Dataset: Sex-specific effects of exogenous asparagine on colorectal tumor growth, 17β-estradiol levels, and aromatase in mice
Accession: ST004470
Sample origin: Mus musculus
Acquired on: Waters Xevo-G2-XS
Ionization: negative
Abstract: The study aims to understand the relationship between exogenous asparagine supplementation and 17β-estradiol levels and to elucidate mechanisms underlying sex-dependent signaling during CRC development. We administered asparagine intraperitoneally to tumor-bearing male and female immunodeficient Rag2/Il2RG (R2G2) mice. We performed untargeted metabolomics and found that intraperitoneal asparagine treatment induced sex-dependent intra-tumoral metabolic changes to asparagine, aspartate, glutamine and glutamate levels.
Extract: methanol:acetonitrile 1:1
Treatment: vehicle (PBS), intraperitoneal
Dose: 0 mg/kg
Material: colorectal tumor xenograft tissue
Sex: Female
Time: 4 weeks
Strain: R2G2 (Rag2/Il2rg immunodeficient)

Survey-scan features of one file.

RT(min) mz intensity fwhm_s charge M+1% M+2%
1.59 448.135 1.3e3 13 - - -
1.59 817.509 1.3e3 1 - - -
1.59 859.681 1.2e3 6 - - -
1.59 920.611 1.1e3 7 - - -
1.59 680.616 1.0e3 29 - - -
1.59 129.018 4.0e3 22 - - -
1.59 720.482 2.5e3 1 - - -
1.59 902.608 2.0e3 2 - - -
1.59 782.656 2.0e3 3 1 63 -
1.59 1008.799 1.5e3 4 - - -
1.59 871.694 1.5e3 2 - - -
1.59 712.631 1.4e3 4 - - -
1.59 927.623 1.3e3 10 - - -
1.59 138.054 1.3e3 20 - - -
1.59 831.600 1.3e3 8 - - -
1.59 697.649 1.2e3 37 - - -
1.59 217.048 1.1e3 3 - - -
1.59 304.809 9.9e2 23 - - -
1.59 693.470 9.6e2 11 - - -
1.60 242.083 5.0e3 12 - - -
1.60 982.778 2.3e3 51 - - -
1.60 716.521 2.3e3 24 - - -
1.60 858.696 1.9e3 8 - - -
1.60 666.599 1.8e3 31 - - -
1.60 313.088 1.6e3 17 - - -
1.60 684.599 1.4e3 21 - - -
1.60 936.739 1.2e3 15 - - -
1.60 947.726 1.2e3 8 - - -
1.60 967.616 9.6e2 3 - - -
1.60 287.087 6.9e3 2 - - -
1.60 487.191 4.3e3 7 - - -
1.60 811.674 1.6e3 2 - - -
1.60 279.054 1.5e3 7 - - -
1.60 328.228 9.4e2 3 - - -
1.61 339.198 2.1e3 37 - - -
1.61 552.319 1.6e3 10 - - -
1.61 1072.635 1.4e3 12 - - -
1.61 243.193 1.2e3 6 - - -
1.61 908.637 1.0e3 3 - - -
1.61 215.163 7.4e3 34 - - -
